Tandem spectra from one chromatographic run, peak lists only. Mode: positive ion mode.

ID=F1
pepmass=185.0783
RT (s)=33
           n  Product m/z    Rel. Int.
           1      90.9472            9
           2      97.9923            8
           3     113.0399            7
           4     116.0017            7
           5     116.9713            8
           6     117.9813           10
           7     130.0628            7
           8     143.9543            7
           9     159.9644            7
          10     161.9642           11
          11     163.9416            9
          12     179.9550            7
          13     181.9501           11
          14     185.0776          100

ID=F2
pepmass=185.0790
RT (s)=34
           n  Product m/z    Rel. Int.
           1     119.9605           15
           2     126.9707           10
           3     127.0387            8
           4     128.9461            7
           5     135.9913            9
           6     144.0039           15
           7     153.9600            9
           8     156.9740            7
           9     161.0059            7
          10     161.9680            7
          11     174.9907           10
          12     177.0471            8
          13     181.9523           16
          14     185.0776          100

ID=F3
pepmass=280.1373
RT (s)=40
           n  Product m/z    Rel. Int.
           1     116.0686           70
           2     119.0471           16
           3     130.0549           24
           4     136.0751          100
           5     137.0755           16
           6     149.0189           17
           7     165.0254           14
           8     182.0822           21
           9     205.0278           13
          10     220.9400           11
          11     251.2076           18
          12     262.0935           13
          13     263.2444           12
          14     280.1410           24

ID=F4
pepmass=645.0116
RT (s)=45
           n  Product m/z    Rel. Int.
           1     169.0678           75
           2     187.9771           75
           3     219.0268           75
           4     310.0946           70
           5     373.8586           70
           6     385.4252           75
           7     406.3833           85
           8     430.7087          100
           9     432.3571           83
          10     510.0349           78
          11     584.8033           85
          12     587.4155           75
          13     622.0307          100
          14     640.9786           73

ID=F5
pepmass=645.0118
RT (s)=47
           n  Product m/z    Rel. Int.
           1     277.0274           37
           2     279.0033           54
           3     328.1004           58
           4     338.1062           43
           5     339.2085           38
           6     374.9876           38
           7     388.9930           37
           8     413.8162           51
           9     422.2205           43
          10     460.9732           38
          11     496.3878           46
          12     504.9925           45
          13     544.0004           42
          14     645.0207          100

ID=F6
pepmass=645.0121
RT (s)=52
           n  Product m/z    Rel. Int.
           1     125.0172           35
           2     147.9800           33
           3     175.1420           47
           4     337.0967           78
           5     437.2656           41
           6     447.4502           35
           7     450.3517           38
           8     471.7398           46
           9     502.4507           43
          10     510.0083           44
          11     549.5176           53
          12     572.1446           48
          13     625.2721           35
          14     645.0153          100

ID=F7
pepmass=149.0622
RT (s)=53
           n  Product m/z    Rel. Int.
           1      90.0488            8
           2      99.0032            5
           3     102.0513           12
           4     105.0348           13
           5     105.0684            8
           6     106.9984            7
           7     109.9995            6
           8     130.0483            8
           9     130.0873            7
          10     132.0061           28
          11     132.0991            7
          12     139.0313            6
          13     146.0261            6
          14     149.0591          100

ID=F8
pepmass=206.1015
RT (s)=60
           n  Product m/z    Rel. Int.
           1     118.0640           15
           2     132.0794           11
           3     143.0725            7
           4     144.0790            9
           5     146.0597           47
           6     147.0651            5
           7     159.0908           13
           8     170.0619            4
           9     188.0704          100
          10     189.0740           18
          11     206.0985            4

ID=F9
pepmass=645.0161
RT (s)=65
           n  Product m/z    Rel. Int.
           1     141.9648           65
           2     322.9402           54
           3     421.9146           98
           4     491.6601           62
           5     511.9726           48
           6     519.4005           58
           7     521.8433           48
           8     526.8560           54
           9     531.7247           62
          10     549.6734           56
          11     570.8305           52
          12     581.9490           56
          13     607.1093           88
          14     645.0163          100

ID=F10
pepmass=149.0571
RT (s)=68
           n  Product m/z    Rel. Int.
           1      78.9854            7
           2      84.9593           12
           3      89.0792            9
           4      97.9938            6
           5     104.0504            8
           6     105.0341           10
           7     106.9553            5
           8     113.9383            6
           9     122.0184           10
          10     130.0079            7
          11     132.0029           10
          12     149.0606          100

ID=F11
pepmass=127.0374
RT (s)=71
           n  Product m/z    Rel. Int.
           1      84.0422            5
           2      84.9434            4
           3      84.9589           23
           4      85.9660            5
           5      92.0739            5
           6      99.0458            4
           7     102.9714           10
           8     120.9758            3
           9     127.0394          100

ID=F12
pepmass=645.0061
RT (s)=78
           n  Product m/z    Rel. Int.
           1     319.9464           52
           2     334.9877           70
           3     365.9385           59
           4     423.8664           48
           5     432.9767           50
           6     471.0308           46
           7     476.5281           46
           8     528.5084           65
           9     530.8492           52
          10     540.0703           63
          11     559.0584           59
          12     575.9343           57
          13     597.7226          100
          14     622.2009           54

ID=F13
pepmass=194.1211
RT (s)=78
           n  Product m/z    Rel. Int.
           1     124.9761           22
           2     135.0122           27
           3     135.0439          100
           4     138.9995           23
           5     146.9929           21
           6     151.9467           30
           7     152.0837           23
           8     152.9496           39
           9     167.0089           23
          10     167.0333           29
          11     171.9816           27
          12     180.0138           32
          13     190.9628           34
          14     191.0524           29

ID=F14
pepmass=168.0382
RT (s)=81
           n  Product m/z    Rel. Int.
           1      84.9599          100
           2     109.0001            7
           3     110.0268            7
           4     116.9687           10
           5     125.9871           13
           6     143.9961           29
           7     144.9596           11
           8     144.9815            7
           9     151.0095           11
          10     151.0724            7
          11     152.9591            8
          12     162.0034           26
          13     163.0039            8
          14     168.0348           21

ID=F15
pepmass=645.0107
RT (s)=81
           n  Product m/z    Rel. Int.
           1     289.0940           52
           2     290.1036           55
           3     327.8403           72
           4     371.8681           55
           5     385.0381           67
           6     447.9584           75
           7     453.5129          100
           8     494.7943           70
           9     513.3890           55
          10     520.7327           55
          11     526.1680           90
          12     536.4927           82
          13     569.5478           70
          14     622.0243           65

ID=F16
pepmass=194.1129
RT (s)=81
           n  Product m/z    Rel. Int.
           1     119.0178           21
           2     135.0440          100
           3     136.9160           19
           4     145.0536           22
           5     147.0302           11
           6     149.0114           15
           7     153.9889           21
           8     158.9690           17
           9     164.9854           14
          10     167.0709           16
          11     168.9708           15
          12     170.9702           48
          13     178.0823           13
          14     181.0529           13

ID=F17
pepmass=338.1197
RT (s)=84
           n  Product m/z    Rel. Int.
           1     156.0830           47
           2     191.0990           51
           3     201.0091           56
           4     203.0324           42
           5     219.0360           51
           6     243.9584           77
           7     253.9305           47
           8     263.0567           49
           9     276.9528          100
          10     277.0508           56
          11     282.9283           79
          12     310.9410           53
          13     330.9124           60
          14     331.2191           67

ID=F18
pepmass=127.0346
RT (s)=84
           n  Product m/z    Rel. Int.
           1      84.9588          100
           2      98.9997            8
           3      99.0418            8
           4     102.9683           10
           5     110.0569           14
           6     115.0507           11
           7     120.9977           11

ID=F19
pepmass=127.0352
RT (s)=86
           n  Product m/z    Rel. Int.
           1      84.9209           11
           2      84.9595          100
           3      88.0242           20
           4      88.9549           14
           5     102.9648           11
           6     108.0398           16
           7     109.0306            9
           8     115.0272           11
           9     116.0014            8

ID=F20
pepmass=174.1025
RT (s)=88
           n  Product m/z    Rel. Int.
           1     104.0061            8
           2     110.9795            9
           3     130.0491            7
           4     130.0711           11
           5     131.9315            9
           6     132.0012           15
           7     133.9757            7
           8     142.0337           15
           9     149.9708            8
          10     150.0138           30
          11     151.9889            7
          12     156.1439            8
          13     159.0828           10
          14     174.1033          100

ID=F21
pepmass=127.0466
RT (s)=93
           n  Product m/z    Rel. Int.
           1      83.0503           22
           2      84.9592          100
           3      98.0581           19
           4     109.0243           10
           5     116.9837           14

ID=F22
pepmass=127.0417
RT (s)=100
           n  Product m/z    Rel. Int.
           1      82.0636            6
           2      84.9607           36
           3      85.9602            5
           4      88.0209            7
           5     100.0724            5
           6     102.9717           10
           7     108.0418            4
           8     109.0263           11
           9     110.0614            7
          10     113.0196            5
          11     127.0386          100

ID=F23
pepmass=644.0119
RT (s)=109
           n  Product m/z    Rel. Int.
           1     337.1107            9
           2     351.9294           11
           3     357.9192            8
           4     360.7045            8
           5     475.9641            9
           6     487.9325            7
           7     507.9667            6
           8     518.0565            7
           9     563.8029            7
          10     582.0676            6
          11     602.0543            7
          12     617.8987            7
          13     641.3290           10
          14     644.0098          100

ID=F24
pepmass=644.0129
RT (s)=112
           n  Product m/z    Rel. Int.
           1     126.0548            9
           2     186.0846            9
           3     245.0615            9
           4     266.9757            9
           5     271.9486            8
           6     337.1141           10
           7     475.0245            9
           8     487.1159           10
           9     503.3592            8
          10     507.6570           10
          11     538.3075            9
          12     548.4341            8
          13     549.8625            8
          14     644.0101          100

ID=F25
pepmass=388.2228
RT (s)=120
           n  Product m/z    Rel. Int.
           1      86.0959           15
           2     126.0541           26
           3     169.1375            9
           4     183.1522           50
           5     187.1025           22
           6     211.1461           27
           7     226.1209           11
           8     227.1091           10
           9     272.1250           23
          10     283.1528           18
          11     285.0572            9
          12     331.6802          100
          13     332.1819           42
          14     388.2230           38

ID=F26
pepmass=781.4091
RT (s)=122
           n  Product m/z    Rel. Int.
           1     184.1092           12
           2     187.1063           74
           3     199.1070           12
           4     200.1117           15
           5     229.1182           13
           6     339.2009           13
           7     355.1952           12
           8     356.1950           13
           9     367.1974           14
          10     468.2585           12
          11     468.9710           11
          12     553.2876           13
          13     620.9794           12
          14     781.4113          100

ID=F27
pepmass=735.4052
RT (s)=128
           n  Product m/z    Rel. Int.
           1     246.1039            7
           2     266.1498           14
           3     267.1628            9
           4     274.1393           17
           5     360.4359            7
           6     371.1895           23
           7     371.2537            9
           8     447.7225            8
           9     454.9366            8
          10     471.5271            9
          11     659.5278            8
          12     667.8105            8
          13     728.2806           17
          14     735.4020          100

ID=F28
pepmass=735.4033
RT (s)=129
           n  Product m/z    Rel. Int.
           1     141.1003            6
           2     169.0972           15
           3     171.1107            4
           4     195.1189            6
           5     199.1060            7
           6     266.1504           14
           7     274.1403            9
           8     294.1808            6
           9     365.2232           11
          10     371.1932           56
          11     372.1898           11
          12     568.3322            6
          13     664.3807            4
          14     735.4012          100

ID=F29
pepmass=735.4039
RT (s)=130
           n  Product m/z    Rel. Int.
           1     141.0990            6
           2     169.0959           17
           3     177.0851            8
           4     195.1156            8
           5     199.1077            9
           6     266.1564           11
           7     267.1530            7
           8     274.1378           23
           9     337.2252            8
          10     365.2253            8
          11     371.1914           46
          12     372.1961           12
          13     462.2654            5
          14     735.4026          100

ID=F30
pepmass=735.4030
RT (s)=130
           n  Product m/z    Rel. Int.
           1     142.1029            3
           2     169.0973           12
           3     169.1355            5
           4     195.1123            9
           5     266.1551            5
           6     266.1868            4
           7     274.1418           12
           8     294.1831            4
           9     337.2238           10
          10     365.2240            6
          11     371.1927           49
          12     372.1871            8
          13     664.3654            4
          14     735.4031          100

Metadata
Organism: Homo sapiens
MS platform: impact
Extract: ethanol-water (9:1)
Time: day 0
Method: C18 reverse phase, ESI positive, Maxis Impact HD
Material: feces
Clinical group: healthy
Title: Malawi Legume Study
MassIVE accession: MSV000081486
